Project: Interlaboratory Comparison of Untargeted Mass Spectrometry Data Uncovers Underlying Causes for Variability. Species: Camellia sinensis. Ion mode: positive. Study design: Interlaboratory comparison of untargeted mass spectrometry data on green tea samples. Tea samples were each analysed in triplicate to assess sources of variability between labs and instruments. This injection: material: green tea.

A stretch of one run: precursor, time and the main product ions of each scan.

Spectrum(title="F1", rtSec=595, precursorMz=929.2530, productMz=[373.0943], ab=[999])

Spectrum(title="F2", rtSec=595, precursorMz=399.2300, productMz=[357.1482, 199.0725, 299.1605, 283.2632, 358.1460, 156.1397, 311.2935, 243.0721, 101.0961, 180.9035], ab=[999, 850, 593, 497, 477, 394, 334, 263, 256, 250])

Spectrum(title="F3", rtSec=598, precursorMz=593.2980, productMz=[355.0713, 356.0709, 357.0686, 327.3361, 357.1463, 281.0520, 221.0843, 266.9987, 309.3284, 553.3400], ab=[999, 411, 261, 249, 229, 187, 173, 165, 131, 112])

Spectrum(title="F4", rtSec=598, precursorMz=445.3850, productMz=[341.0183, 342.0190, 343.0183, 429.0888, 149.0242, 147.0664, 223.0643, 73.0465, 404.2082, 207.0332], ab=[999, 319, 222, 168, 151, 136, 115, 113, 83, 80])

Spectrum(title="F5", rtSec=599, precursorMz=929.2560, productMz=[373.0977], ab=[999])

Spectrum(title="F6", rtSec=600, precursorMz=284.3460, productMz=[268.9776, 240.2310, 164.9303], ab=[999, 925, 888])

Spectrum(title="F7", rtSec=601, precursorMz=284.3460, productMz=[268.9780, 164.9308, 240.2329, 267.0022], ab=[999, 320, 302, 176])

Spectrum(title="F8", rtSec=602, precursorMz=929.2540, productMz=[356.0673], ab=[999])

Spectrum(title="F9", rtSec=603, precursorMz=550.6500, productMz=[357.1464, 371.1620, 509.3136, 509.3775], ab=[999, 891, 463, 447])

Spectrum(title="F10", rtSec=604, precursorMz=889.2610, productMz=[429.0890, 355.0698, 430.0899, 341.0187, 221.0849, 281.0514, 356.0708, 431.0889, 357.0686, 295.1019], ab=[999, 869, 410, 354, 348, 297, 278, 251, 175, 107])

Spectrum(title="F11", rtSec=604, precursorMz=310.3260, productMz=[228.2327, 270.2785, 229.2347, 268.9770, 268.2610, 158.1541, 164.9318, 271.2794, 91.0569, 149.0225], ab=[999, 225, 132, 74, 41, 29, 28, 27, 26, 25])

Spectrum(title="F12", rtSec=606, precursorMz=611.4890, productMz=[356.0711, 355.0706, 335.2582, 357.0681, 593.4565, 333.2425, 221.0856, 259.2045, 594.4622, 519.4194], ab=[999, 942, 576, 557, 386, 293, 258, 258, 200, 198])
